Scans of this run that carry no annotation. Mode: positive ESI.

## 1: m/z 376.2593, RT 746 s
209.2262:18 223.1260:11 262.2690:15 263.1152:12 264.0908:42 289.2431:21 292.2071:87 293.2346:75 294.1656:12 302.2048:38 306.2629:41 318.2945:50 319.1739:287 320.1321:999 321.1457:54 331.3210:14 334.2213:21 358.4214:141 359.2619:79

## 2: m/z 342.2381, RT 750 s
104.9619:82 116.0890:26 141.0992:49 151.0854:40 161.1193:34 169.0988:33 171.1445:26 190.0907:46 193.2038:34 204.0274:35 218.1602:57 228.2185:100 229.2734:35 230.1803:58 240.2292:61 241.0457:27 242.1428:23 254.1763:24 261.2821:49 279.2781:44 281.3346:31 282.1882:37 284.3189:60 296.2086:155 297.3373:271 300.1649:33 301.0270:59 306.3232:58 307.3052:106 312.1354:55 318.3452:43 324.3469:999 325.2737:874 325.9884:65 327.2672:39 340.3022:236

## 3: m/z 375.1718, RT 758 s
263.0468:606 319.1093:999 375.1722:437

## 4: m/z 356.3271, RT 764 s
119.9792:71 149.0592:113 150.0633:83 233.1174:117 234.1206:326 244.8456:61 251.1979:55 251.9215:80 264.8255:63 285.0174:71 286.0104:87 289.7193:64 310.1868:140 318.2399:999 320.2428:80

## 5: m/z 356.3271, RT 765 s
144.8844:39 148.9273:65 152.0793:29 190.0947:78 192.1664:29 193.2251:40 202.2577:36 215.1564:45 219.2267:54 220.2536:55 227.0472:41 233.1862:182 234.1417:439 237.2004:44 256.2978:102 257.1411:90 259.2585:27 268.3188:137 281.3430:32 282.1910:30 283.2012:32 286.7100:81 295.3547:46 296.3079:112 297.1731:29 302.2403:68 309.1620:29 310.3705:135 311.2466:178 318.3514:860 320.3949:128 324.2437:62 327.2989:61 338.2997:999 339.3519:238 341.1179:32

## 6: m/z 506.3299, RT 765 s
128.9537:116 157.2014:19 164.9211:80 186.9122:35 242.8847:32 290.8490:27 314.1377:24 319.1121:26 320.1119:95 321.1150:77 361.1233:24 375.1739:106 376.1748:705 377.1781:999 428.6972:22 432.2379:142 433.2404:502 460.3419:22 489.3026:109 504.7065:21

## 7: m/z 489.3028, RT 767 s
104.9173:16 107.8853:13 128.9534:28 153.0817:13 246.0288:16 262.8624:18 284.3528:19 284.9968:15 319.1057:20 320.1119:61 321.1147:74 327.9452:15 375.1709:90 376.1754:614 377.1780:999 432.2376:92 433.2407:376 463.4973:15 480.4026:16 485.9858:17

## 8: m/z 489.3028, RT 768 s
375.2458:11 376.1761:80 377.1827:111 431.3239:34 432.3094:256 433.2550:999 433.9803:15 471.3212:16 472.4468:26

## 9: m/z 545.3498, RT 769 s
160.1342:123 213.0840:328 225.0063:567 234.1723:173 249.1446:188 263.2020:132 287.0467:153 295.2676:195 298.2708:133 300.8617:335 320.3026:428 345.3642:364 346.2144:590 357.3139:452 381.2869:208 388.2399:227 394.4682:192 405.2934:163 406.1037:125 432.2755:503 447.3129:172 460.3801:110 471.5451:191 483.2964:209 485.2757:341 489.6572:377 492.2695:200 500.4737:205 501.3661:313 503.4404:372 509.3768:185 510.3649:121 515.4730:496 517.2971:238 527.3848:894 528.2811:999

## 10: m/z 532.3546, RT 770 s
319.1092:40 375.1720:999 431.2343:819 487.2971:311 532.3549:52

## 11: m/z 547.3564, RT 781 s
128.8816:21 171.0596:18 213.1357:26 237.1083:17 241.2459:19 263.3253:17 284.0051:28 305.2570:31 320.2288:39 321.3439:22 325.2603:23 354.3006:22 356.1831:25 370.3295:34 402.3443:21 405.3759:17 421.3900:26 427.2855:17 431.0183:17 447.4969:23 459.4640:56 462.4157:22 475.3626:24 481.0567:24 484.5263:77 487.4045:999 488.4172:100 489.4346:94 501.6976:60 503.3734:24 514.4318:18 515.3801:19 519.5294:34 529.4296:245 530.4814:170 538.8223:33

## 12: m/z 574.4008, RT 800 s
137.0531:192 147.1791:220 172.1440:161 247.2679:260 267.2422:176 278.1776:341 296.2200:252 302.2962:165 303.0882:178 311.3747:152 334.2408:216 340.1313:202 389.2716:262 426.3567:149 435.1651:270 439.4115:609 444.2558:281 471.1014:277 476.1440:188 476.9781:147 483.4965:213 486.4330:224 487.4563:900 490.4186:189 493.4515:268 497.3719:236 502.4597:216 514.3819:421 516.4583:158 517.5527:290 529.3679:197 531.3776:292 538.2192:256 539.3198:316 556.4588:999 557.4189:787

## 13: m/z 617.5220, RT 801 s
195.1547:26 274.1759:22 297.2778:42 319.1790:54 320.2854:999 321.2119:74 322.2175:27 348.2309:22 369.2687:26 374.3317:29 400.1577:20 428.5186:23 469.4804:27 487.3047:41 519.3241:45 527.3784:27 529.0966:29 532.3720:552 533.3657:97 539.3133:34 541.4680:24 545.4740:35 554.4843:34 555.5478:30 557.5101:65 558.2891:24 559.5826:60 570.4723:47 574.4207:33 576.1185:39 581.5283:32 583.4756:22 585.7960:21 590.2999:29 599.5368:163 600.6306:185

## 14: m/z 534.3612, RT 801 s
119.8577:19 128.9543:25 140.0433:19 164.9966:19 188.0108:18 189.8400:18 195.0027:78 271.8143:19 288.2325:21 311.9164:21 320.1199:25 321.7637:18 329.8644:16 329.8811:16 340.2907:22 375.1728:140 376.1753:714 377.1780:882 431.2321:53 432.2379:393 433.2405:999 440.2340:19 453.1126:18 457.7105:16 488.3005:64 489.3035:450 515.8563:17 534.3539:72

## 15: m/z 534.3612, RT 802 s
195.0349:11 377.3798:13 432.2043:116 433.2873:167 487.4426:13 488.4302:173 489.3828:999 516.4778:15 517.5255:18 525.8737:26

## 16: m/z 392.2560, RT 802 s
133.9485:12 140.8718:10 141.0003:10 151.9917:10 207.1134:21 222.1228:20 223.1280:17 224.1453:13 290.1808:16 306.1814:184 307.1846:569 308.1868:999 309.1670:16 364.2504:17 373.1566:12 374.2436:124

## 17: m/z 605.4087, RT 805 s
265.3176:131 306.9592:23 340.3803:11 447.6689:19 509.4632:33 545.5373:34 546.4163:243 547.4619:999 579.3255:13 587.5306:46 588.2611:16

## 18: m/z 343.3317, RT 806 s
105.0339:103 118.8704:45 119.0825:43 154.0998:51 219.0016:46 219.9547:56 223.1085:60 232.1319:60 255.7649:50 259.1310:91 281.2088:50 289.3426:57 295.2845:49 310.7462:49 319.2429:88 341.2258:999

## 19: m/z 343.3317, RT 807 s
105.1026:14 107.0724:10 185.1895:14 192.1099:28 217.1292:11 223.1348:26 231.1898:14 232.0972:13 233.2057:20 243.0587:15 259.2100:11 271.1638:13 280.2249:999 285.2580:22 287.3183:12 301.2121:18 307.3092:46 325.2145:149 326.2953:44 328.0492:10

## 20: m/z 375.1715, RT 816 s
263.0470:262 319.1094:999 375.1723:987

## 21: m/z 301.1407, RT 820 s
131.0688:17 137.1577:30 140.0720:299 141.1333:67 165.1192:23 175.0439:38 179.0973:72 187.1801:82 189.0303:45 193.1869:21 200.0848:15 201.2136:37 203.1018:22 213.1939:48 215.1938:86 217.2573:21 227.1383:75 229.1923:37 231.1781:41 234.9346:22 240.2876:14 241.1579:72 245.0791:241 246.0367:24 255.2819:125 257.0840:64 259.1414:44 264.2180:172 265.2538:39 267.1911:20 273.2376:37 282.2197:25 283.2257:377 284.2965:131 292.3509:109 301.1374:999

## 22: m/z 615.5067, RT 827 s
255.0981:75 283.1608:80 311.2308:89 318.1913:999 335.2828:148 349.3444:84 350.2325:72 357.9673:67 360.0081:73 369.1113:95 376.3635:77 398.9459:130 405.3917:95 437.2510:103 473.3752:153 475.5393:206 476.3456:176 491.2642:72 502.5207:160 517.1076:140 518.3580:66 526.3901:80 529.5598:158 530.4996:255 531.3573:249 553.2156:185 555.4106:114 556.1918:80 557.6771:165 566.3971:91 570.3524:173 571.1902:88 572.2750:187 579.5690:120 597.5381:622 598.5881:708

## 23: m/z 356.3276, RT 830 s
149.0597:788 150.0644:538 174.8852:328 178.1421:309 199.8217:378 206.0821:357 213.2280:336 234.1207:819 250.7642:370 263.1288:336 286.0089:511 291.8136:402 303.0278:386 320.2552:999

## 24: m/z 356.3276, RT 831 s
97.0123:69 110.0382:56 149.0492:105 150.1100:65 167.1801:57 196.1761:69 199.1357:101 201.1139:153 202.1691:129 205.1171:87 215.0724:163 226.8766:68 233.0995:387 234.1577:622 238.2029:67 245.2332:62 250.0391:141 266.1023:94 271.8786:109 280.7677:75 287.1012:119 290.3562:130 296.1013:268 300.1980:201 303.2714:75 309.2950:86 310.3465:71 311.3105:123 313.1938:125 314.2330:159 318.2818:306 320.3387:252 326.2740:142 328.3132:121 338.3602:999 339.3149:396

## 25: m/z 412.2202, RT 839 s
257.0898:46 271.0925:13 298.0794:21 313.1524:197 328.1630:26 355.1505:999 356.1581:712 369.2150:37 412.2205:491

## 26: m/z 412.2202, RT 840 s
313.1697:71 328.1628:11 329.1957:13 355.1786:298 356.1516:999 357.1757:54 369.2066:144 370.2824:15 394.3956:28 395.3600:32

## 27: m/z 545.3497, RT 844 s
163.0819:95 170.1118:182 182.1569:155 184.0671:155 208.0592:316 229.1613:85 233.0891:126 249.9113:97 266.2197:803 274.9510:96 310.1814:218 329.1868:155 363.4077:255 370.2729:127 387.2065:132 409.4523:104 418.3080:92 428.2664:169 429.1465:166 442.3028:181 447.2235:154 460.3705:359 461.2357:214 464.5032:183 469.3466:192 482.4808:94 483.2640:87 484.4294:271 485.4263:94 487.4223:261 492.4341:105 502.3640:178 518.9083:171 527.3466:999 528.2593:434 536.2895:324

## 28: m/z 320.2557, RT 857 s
122.9686:100 133.1395:50 137.0465:73 138.1260:222 139.0276:50 150.0575:43 166.0501:108 173.1060:50 179.1297:106 180.0743:274 192.1711:61 194.2222:53 197.1372:253 198.1458:225 208.9403:54 213.2694:46 234.9611:89 236.2188:90 261.2002:94 262.2046:54 263.0521:64 264.1161:389 274.2676:53 275.2086:47 284.1775:66 285.2645:46 292.2068:70 302.1709:999 303.1835:414

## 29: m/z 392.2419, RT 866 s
207.1137:27 222.1234:39 223.1260:54 224.1271:39 257.1868:17 283.9538:17 306.1813:146 307.1845:476 308.1867:999 374.2453:26 390.0804:15 392.2457:177

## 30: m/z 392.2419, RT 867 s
224.1241:11 289.2582:36 290.2068:156 306.2161:82 307.2278:226 308.2263:573 309.2155:81 364.3251:25 374.3121:999

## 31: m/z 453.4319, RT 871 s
128.9816:32 154.1056:12 191.1952:10 192.1636:20 207.0722:13 210.2098:42 226.1540:573 227.1631:999 228.1901:558 235.1956:14 249.2970:12 293.2940:12 311.2740:27 312.3747:54 317.3461:14 320.3877:28 321.2998:21 325.2857:15 333.1854:11 339.3793:12 351.3874:11 365.3282:16 368.1317:25 369.2318:18 371.2372:14 372.3111:18 379.3481:28 380.2112:12 381.4271:15 393.3961:70 395.2469:51 407.4856:10 409.2818:12 432.8641:11 435.3305:158 436.4030:37

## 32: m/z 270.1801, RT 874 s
69.0898:20 71.0045:28 84.9525:24 109.0961:25 110.1053:32 115.0339:24 125.1574:24 126.0957:32 128.0336:45 128.8298:109 136.0075:39 137.0104:26 151.0934:60 153.0922:28 157.1691:64 164.1696:36 165.2002:29 169.1109:65 184.8802:49 189.0184:56 193.2090:58 194.2244:68 196.1178:33 207.1723:119 210.8989:44 212.1129:67 214.1641:62 217.2571:76 224.1945:77 226.2576:97 228.1142:107 235.2465:533 242.2586:191 243.2235:111 252.2583:999 253.2094:992

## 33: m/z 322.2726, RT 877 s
125.0207:17 151.0095:21 154.1385:38 165.1784:24 167.1306:30 175.1690:23 184.0471:46 198.1512:67 201.0145:19 203.2529:23 207.2330:64 210.2233:19 217.2413:20 219.1590:28 221.1881:28 223.2201:33 224.1908:70 235.1962:29 236.2352:59 247.0699:27 249.1976:23 259.2560:42 261.1730:22 262.0912:42 263.2587:82 264.1989:62 265.2357:80 266.2952:58 269.2443:35 281.0941:20 287.2093:179 290.1938:33 302.3053:23 304.2299:953 305.2891:999 306.1633:33

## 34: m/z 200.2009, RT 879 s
102.0912:11 200.2011:999

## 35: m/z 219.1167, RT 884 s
91.0340:999 109.1352:19 121.0779:77 132.1233:21 135.1428:337 136.8511:45 141.0273:428 145.0208:28 147.1684:64 149.1964:55 164.1753:23 173.1933:50 175.1045:81 176.1844:95 177.0965:72 191.2285:211 201.2453:519 204.2137:30 215.1779:53

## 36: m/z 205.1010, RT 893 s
81.0035:204 107.0610:174 109.1480:102 121.1212:439 123.0482:143 135.0787:977 145.1713:41 146.9580:195 149.0189:947 151.1686:185 163.0850:999 163.9199:285 177.1766:912 187.1871:664 188.2151:613 201.0852:146 202.0386:171

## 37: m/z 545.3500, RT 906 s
184.1080:257 185.0174:310 195.0847:152 248.2296:46 266.1161:479 276.0342:135 281.1386:55 284.1849:398 286.2041:54 320.2448:185 329.9915:68 351.2530:125 357.3994:114 369.2526:76 375.0488:87 378.0626:75 382.1737:50 387.4420:120 408.2410:100 416.4471:54 417.4732:59 425.3222:134 443.1932:76 457.3252:99 470.4489:59 471.2038:89 483.4573:74 486.7572:126 494.9326:76 509.0312:67 510.4481:84 519.4290:55 523.9442:156 526.3630:137 527.3638:999 528.3649:132

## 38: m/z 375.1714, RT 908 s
263.0468:268 319.1093:999 375.1721:967

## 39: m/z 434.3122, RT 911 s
128.9268:98 146.0204:52 149.0605:60 155.0295:67 169.1039:93 209.0521:164 212.9936:106 227.1909:80 265.1180:91 266.2607:98 313.1822:82 316.2098:68 320.1961:129 320.8982:364 321.9915:196 323.0273:715 324.8463:273 337.2238:125 343.2533:52 346.1207:69 347.2826:76 371.3046:75 373.4247:53 374.3678:185 376.3839:173 378.2713:390 388.2745:131 389.2928:90 390.2986:57 397.3200:70 398.7681:65 402.4379:62 409.2610:61 416.3609:802 417.3733:999 424.6967:53

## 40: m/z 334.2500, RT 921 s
81.0907:29 98.9756:13 109.1311:63 158.0730:23 161.1139:14 171.0256:20 179.1813:21 187.1051:18 193.0819:129 211.0963:28 218.2021:21 220.2740:20 222.1920:32 235.1747:23 238.2297:15 241.2646:43 248.1028:32 249.9885:28 251.2903:24 257.2711:12 261.2623:16 270.1894:39 280.2680:999 291.2546:35 292.9546:32 296.2628:22 298.3490:205 299.1149:24 306.3605:25 316.3441:560 317.3554:161 318.1408:28

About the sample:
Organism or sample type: Homo sapiens
Instrument: LTQ Orbitrap Velos
Study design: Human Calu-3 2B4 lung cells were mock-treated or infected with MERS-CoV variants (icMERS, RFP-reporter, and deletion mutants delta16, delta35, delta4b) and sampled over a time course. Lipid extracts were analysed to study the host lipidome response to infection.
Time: 12 hours
Material: Calu-3 2B4 cells
Treatment: icMERS-CoV infection
Method: lipidomics, positive mode
Data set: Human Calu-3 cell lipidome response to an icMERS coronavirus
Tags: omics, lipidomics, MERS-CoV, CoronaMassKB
